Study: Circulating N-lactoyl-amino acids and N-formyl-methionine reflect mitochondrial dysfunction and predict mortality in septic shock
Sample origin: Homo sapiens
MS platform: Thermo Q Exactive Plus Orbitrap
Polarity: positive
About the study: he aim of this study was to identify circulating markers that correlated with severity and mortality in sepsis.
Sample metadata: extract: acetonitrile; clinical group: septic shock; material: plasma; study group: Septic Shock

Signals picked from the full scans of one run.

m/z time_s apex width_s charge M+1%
246.135 210 1.2e5 7 - -
218.139 210 1.1e5 11 - -
259.093 210 1.1e5 7 - -
206.102 210 1.1e5 10 - -
361.274 210 9.9e4 11 - -
232.119 210 9.5e4 7 - -
318.228 210 7.5e4 8 - -
190.108 210 7.3e4 12 - -
601.335 212 9.7e4 7 - -
126.066 213 1.2e6 7 - -
150.113 213 7.8e5 6 - -
133.032 213 6.7e5 8 - -
142.123 213 6.5e5 7 - -
603.293 213 3.6e5 6 1 32
377.146 213 3.4e5 8 1 19
621.304 213 2.9e5 7 1 34
312.172 213 2.6e5 5 - -
84.081 213 1.8e5 7 - -
581.309 213 1.8e5 5 - -
583.324 213 1.5e5 7 - -
102.128 213 1.4e5 6 - -
599.319 213 1.3e5 5 - -
638.330 213 1.1e5 7 - -
298.115 215 1.0e6 10 1 12
91.054 215 9.5e5 6 - -
295.122 215 6.2e5 4 - -
154.072 215 5.3e5 8 - -
174.113 215 4.0e5 11 - -
579.293 215 3.8e5 5 - -
207.049 215 3.5e5 10 - -
285.027 215 3.4e5 8 - -
548.234 215 3.2e5 8 1 26
597.303 215 3.0e5 5 - -
99.044 215 2.7e5 11 - -
430.295 215 2.5e5 5 - -
583.255 215 2.5e5 6 1 42
324.136 215 1.8e5 10 - -
244.093 215 1.5e5 7 - -
182.053 215 1.5e5 12 - -
156.102 215 1.5e5 13 - -
528.263 215 1.4e5 7 - -
103.021 215 1.3e5 8 - -
337.274 215 1.0e5 11 - -
115.021 215 9.4e4 12 - -
188.092 215 8.0e4 14 - -
227.175 216 9.4e5 7 1 12
133.043 216 4.9e5 7 - -
112.051 216 3.7e5 8 - -
485.268 216 3.3e5 5 - -
303.171 216 1.9e5 12 - -
206.045 216 1.4e5 7 - -
117.055 216 8.8e4 10 - -
532.541 216 8.8e4 13 - -
144.102 216 7.3e4 8 - -
182.067 217 1.3e6 8 1 6
705.840 217 8.1e5 8 1 16
211.118 217 3.6e5 10 - -
177.127 217 3.1e5 6 - -
167.091 217 3.0e5 10 - -
388.197 217 2.2e5 6 - -
81.034 217 2.2e5 14 - -
158.081 217 2.1e5 17 - -
442.153 217 1.6e5 7 - -
512.267 217 1.2e5 8 - -
532.741 217 9.8e4 8 - -
169.134 217 9.4e4 6 - -
129.055 218 1.0e6 12 - -
404.191 218 7.1e5 5 - -
111.044 218 5.7e5 14 - -
83.049 218 5.6e5 14 - -
259.104 218 4.2e5 7 - -
270.080 218 3.4e5 7 - -
251.039 218 1.5e5 11 - -
193.122 218 1.5e5 8 - -
142.061 218 1.2e5 31 - -
233.029 218 9.4e4 11 - -
177.044 219 1.0e6 19 - -
393.050 219 1.0e6 18 - -
547.305 219 9.4e5 5 1 27
458.348 219 7.5e5 5 - -
199.083 219 6.3e5 12 - -
181.072 219 6.2e5 12 - -
481.218 219 5.4e5 5 1 23
552.060 219 5.1e5 18 - -
301.139 219 4.4e5 9 - -
332.243 219 4.0e5 14 - -
576.567 219 2.9e5 15 - -
551.061 219 2.6e5 15 - -
270.101 219 2.4e5 9 - -
225.123 219 2.4e5 6 - -
110.035 219 2.3e5 9 - -
478.197 219 2.2e5 9 1 36
219.076 219 2.2e5 6 - -
157.072 219 2.0e5 12 - -
354.176 219 1.9e5 7 - -
369.129 219 1.9e5 5 - -
254.103 219 1.9e5 5 - -
660.063 219 1.9e5 15 - -
79.006 219 1.8e5 17 - -
92.057 219 1.5e5 6 - -
164.092 219 1.4e5 13 - -
286.076 219 1.3e5 13 - -
141.999 219 1.2e5 8 - -
559.358 219 1.2e5 9 - -
558.756 219 1.2e5 12 - -
568.163 219 1.2e5 13 - -
160.076 219 1.1e5 5 - -
541.547 219 1.1e5 6 - -
392.051 219 9.4e4 9 - -
386.199 219 9.4e4 5 - -
150.055 220 7.6e5 6 - -
135.030 220 7.0e5 9 - -
442.059 220 6.0e5 21 - -
395.047 220 5.0e5 21 - -
153.054 220 4.3e5 9 - -
389.056 220 4.3e5 20 - -
464.301 220 3.9e5 5 - -
280.155 220 3.8e5 7 - -
554.057 220 3.8e5 19 1 58
284.147 220 2.8e5 14 - -
585.171 220 2.6e5 12 - -
567.962 220 2.5e5 12 - -
319.165 220 2.2e5 7 - -
289.041 220 1.9e5 17 - -
658.066 220 1.8e5 12 - -
612.389 220 1.7e5 8 - -
164.057 220 1.6e5 8 - -
230.046 220 1.6e5 19 - -
550.352 220 1.4e5 16 - -
75.044 220 1.4e5 7 - -
550.151 220 1.3e5 9 - -
541.146 220 1.2e5 9 - -
447.051 220 1.2e5 12 - -
344.243 220 1.1e5 6 - -
723.052 220 7.8e4 18 - -
227.091 222 1.4e6 9 - -
323.171 222 1.4e6 14 1 17
301.060 222 1.1e6 5 - -
171.076 222 1.0e6 5 - -
219.113 222 9.6e5 5 - -
179.041 222 9.5e5 20 - -
101.071 222 8.5e5 6 - -
83.060 222 8.3e5 7 - -
707.076 222 6.6e5 21 - -
364.161 222 6.2e5 5 - -
553.058 222 4.1e5 18 - -
594.177 222 4.1e5 13 - -
310.176 222 4.1e5 3 - -
585.372 222 3.9e5 7 - -
181.038 222 3.6e5 17 - -
220.097 222 3.5e5 5 - -
721.055 222 3.4e5 13 - -
495.062 222 3.1e5 12 - -
603.184 222 3.0e5 12 - -
378.177 222 3.0e5 5 - -
344.041 222 3.0e5 19 - -
550.062 222 2.8e5 11 - -
558.956 222 2.8e5 9 - -
412.306 222 2.5e5 3 - -
576.366 222 2.3e5 11 - -
593.976 222 2.3e5 14 - -
567.762 222 2.1e5 15 - -
559.158 222 2.1e5 12 - -
145.032 222 2.1e5 17 - -
288.104 222 2.0e5 17 - -
605.062 222 2.0e5 11 1 58
541.346 222 1.7e5 11 - -
505.048 222 1.7e5 8 - -
576.969 222 1.7e5 9 - -
872.076 222 1.6e5 6 - -
98.060 222 1.5e5 19 - -
148.043 222 1.4e5 6 - -
337.051 222 1.3e5 12 - -
122.035 222 1.3e5 9 - -
78.784 222 1.2e5 12 - -
141.066 222 1.1e5 12 - -
262.130 222 1.1e5 9 - -
419.551 222 1.1e5 7 - -
118.050 222 8.8e4 11 - -
418.554 222 7.9e4 13 - -
88.087 223 1.3e6 5 - -
499.056 223 1.3e6 12 - -
448.051 223 1.3e6 18 - -
391.053 223 1.1e6 18 - -
342.044 223 1.0e6 20 - -
501.053 223 1.0e6 12 - -
497.059 223 9.5e5 12 - -
285.047 223 8.6e5 18 - -
74.096 223 7.4e5 7 - -
240.102 223 6.5e5 8 - -
126.022 223 5.8e5 8 - -
287.044 223 5.6e5 17 - -
283.050 223 5.6e5 17 - -
450.048 223 5.3e5 18 - -
160.133 223 5.0e5 5 - -
127.050 223 4.3e5 9 - -
594.378 223 4.3e5 8 - -
503.051 223 4.2e5 12 - -
198.043 223 4.1e5 6 - -
226.084 223 4.0e5 11 - -
194.066 223 3.6e5 5 - -
103.050 223 3.3e5 6 - -
535.009 223 3.0e5 7 - -
585.573 223 2.8e5 6 - -
128.045 223 2.8e5 12 - -
576.768 223 2.7e5 11 - -
99.055 223 2.5e5 41 - -
168.033 223 2.5e5 6 - -
593.333 223 2.2e5 5 - -
79.450 223 2.1e5 19 - -
567.561 223 2.1e5 11 - -
339.048 223 2.0e5 19 - -
609.056 223 2.0e5 11 - -
662.060 223 1.9e5 11 - -
452.045 223 1.8e5 7 - -
232.044 223 1.7e5 18 - -
445.054 223 1.2e5 15 - -
875.073 223 1.2e5 15 - -
594.780 223 1.2e5 8 - -
79.672 223 1.2e5 12 - -
207.113 223 1.1e5 7 - -
549.951 223 9.9e4 17 - -
208.043 224 1.5e6 5 - -
269.059 224 1.2e6 5 - -
271.075 224 1.1e6 5 - -
468.153 224 1.0e6 3 - -
157.061 224 9.6e5 3 - -
188.128 224 9.0e5 5 - -
235.118 224 8.5e5 5 - -
216.044 224 7.9e5 5 - -
140.016 224 7.5e5 5 - -
311.070 224 6.9e5 3 - -
168.066 224 6.7e5 5 - -
144.066 224 6.0e5 16 - -
295.075 224 5.9e5 5 - -
100.076 224 5.5e5 6 - -
173.081 224 5.1e5 5 - -
611.788 224 5.1e5 13 - -
252.144 224 5.0e5 5 - -
166.032 224 4.8e5 5 - -
332.134 224 4.8e5 3 - -
126.012 224 4.8e5 3 - -
602.982 224 4.4e5 12 - -
542.180 224 4.3e5 12 - -
114.055 224 4.0e5 14 - -
146.081 224 3.9e5 5 - -
167.107 224 3.7e5 6 - -
629.599 224 3.2e5 12 - -
611.988 224 3.0e5 11 - -
602.782 224 3.0e5 12 - -
272.185 224 3.0e5 8 - -
76.039 224 2.9e5 11 - -
612.189 224 2.7e5 11 - -
164.038 224 2.7e5 7 - -
244.100 224 2.6e5 6 - -
370.064 224 2.6e5 12 - -
190.107 224 2.6e5 3 - -
629.799 224 2.5e5 13 - -
198.062 224 2.4e5 7 - -
301.119 224 2.3e5 13 - -
183.065 224 2.2e5 3 - -
585.773 224 2.2e5 8 - -
128.107 224 2.1e5 8 - -
139.075 224 2.1e5 5 - -
124.039 224 2.1e5 18 - -
620.995 224 1.9e5 12 - -
500.285 224 1.8e5 5 - -
638.805 224 1.7e5 9 - -
232.118 224 1.7e5 9 - -
527.504 224 1.6e5 13 - -
182.081 224 1.5e5 19 - -
174.076 224 1.5e5 8 - -
120.011 224 1.4e5 26 - -
594.578 224 1.4e5 12 - -
97.065 224 1.4e5 14 - -
185.117 224 1.3e5 7 - -
101.060 224 1.2e5 18 - -
445.596 224 1.1e5 8 - -
95.086 224 1.1e5 14 - -
153.041 224 1.1e5 9 - -
107.086 224 9.9e4 11 - -
630.000 224 8.0e4 9 - -
169.061 225 1.2e6 11 - -
170.118 225 1.1e6 5 - -
206.085 225 8.1e5 3 - -
204.123 225 7.5e5 3 - -
236.095 225 7.5e5 5 - -
262.111 225 6.2e5 6 - -
255.098 225 5.5e5 3 - -
170.970 225 5.3e5 3 - -
113.060 225 5.2e5 3 - -
178.090 225 5.0e5 6 - -
620.794 225 4.4e5 11 - -
620.593 225 3.9e5 9 - -
534.842 225 3.8e5 14 - -
629.398 225 3.7e5 12 - -
258.170 225 3.5e5 8 - -
417.165 225 3.1e5 3 - -
294.135 225 3.1e5 5 - -
620.392 225 2.6e5 14 - -
603.383 225 2.6e5 9 - -
638.605 225 2.5e5 12 - -
186.076 225 2.3e5 11 - -
149.081 225 2.3e5 3 - -
647.410 225 2.3e5 11 - -
228.123 225 2.3e5 7 - -
638.003 225 2.2e5 13 - -
172.097 225 2.1e5 8 - -
131.070 225 2.0e5 11 - -
190.144 225 1.7e5 11 - -
162.022 225 1.7e5 6 - -
232.100 225 1.6e5 5 - -
738.213 225 1.3e5 9 - -
209.104 225 1.3e5 11 - -
107.049 225 1.2e5 15 - -
135.080 225 1.0e5 11 - -
271.092 226 1.4e6 9 1 13
174.113 226 5.9e5 6 - -
394.172 226 4.4e5 7 - -
86.060 226 3.4e5 7 - -
647.209 226 3.3e5 11 - -
611.587 226 3.2e5 12 - -
102.066 226 2.6e5 8 - -
629.198 226 2.5e5 12 - -
646.808 226 2.1e5 12 - -
771.233 226 2.1e5 13 - -
535.176 226 1.7e5 9 - -
557.357 226 1.5e5 11 - -
131.058 226 1.4e5 7 - -
760.477 226 1.4e5 13 - -
520.167 226 1.4e5 11 - -
412.284 227 9.3e5 7 1 36
202.028 227 5.4e5 6 - -
454.316 227 5.2e5 6 - -
160.097 227 5.0e5 7 - -
268.118 227 3.8e5 6 - -
85.028 227 3.2e5 9 - -
638.404 227 2.9e5 9 - -
656.015 227 2.9e5 7 - -
549.852 227 2.8e5 12 - -
142.086 227 2.6e5 7 - -
229.155 227 2.3e5 5 - -
656.215 227 1.8e5 10 - -
749.220 227 1.4e5 12 - -
815.009 227 1.3e5 10 2 124
90.055 227 1.3e5 15 - -
119.086 227 7.8e4 11 - -
252.125 229 1.2e6 7 - -
286.140 229 1.1e6 8 1 13
244.066 229 1.1e6 6 - -
393.223 229 9.0e5 8 1 21
175.075 229 7.2e5 5 - -
549.517 229 5.9e5 9 - -
488.298 229 5.4e5 8 1 26
571.530 229 5.0e5 10 3 58
579.036 229 4.8e5 11 - -
147.080 229 4.6e5 5 - -
388.074 229 4.5e5 12 - -
557.022 229 4.4e5 9 - -
254.220 229 4.4e5 7 - -
647.009 229 4.1e5 9 - -
196.047 229 4.0e5 5 - -
638.204 229 3.8e5 8 - -
142.098 229 3.8e5 7 - -
251.129 229 3.4e5 6 - -
682.230 229 3.3e5 7 - -
555.310 229 3.3e5 4 - -
655.814 229 2.9e5 13 - -
600.881 229 2.8e5 23 2 55
112.076 229 2.7e5 6 - -
664.820 229 2.6e5 10 - -
665.020 229 2.6e5 6 - -
556.688 229 2.4e5 12 2 101
542.514 229 2.3e5 11 - -
156.113 229 2.1e5 7 - -
804.253 229 2.1e5 10 2 72
793.246 229 1.9e5 9 - -
664.418 229 1.9e5 9 - -
673.625 229 1.8e5 11 - -
527.672 229 1.7e5 15 - -
826.266 229 1.7e5 11 2 83
187.097 229 1.7e5 7 - -
364.196 229 1.7e5 6 - -
848.530 229 1.7e5 10 - -
189.069 229 1.6e5 6 - -
256.224 229 1.6e5 6 - -
299.139 229 1.5e5 10 - -
804.001 229 1.3e5 9 2 130
690.834 229 1.3e5 8 - -
792.995 229 1.3e5 6 2 112
504.271 229 1.3e5 5 - -
771.484 229 1.3e5 13 - -
673.223 229 1.2e5 10 - -
594.045 229 1.2e5 19 - -
748.969 229 1.2e5 11 2 94
358.143 229 1.0e5 8 - -
153.030 229 9.4e4 5 - -
647.610 229 8.3e4 13 - -
266.139 230 1.5e6 10 1 16
253.109 230 1.4e6 5 - -
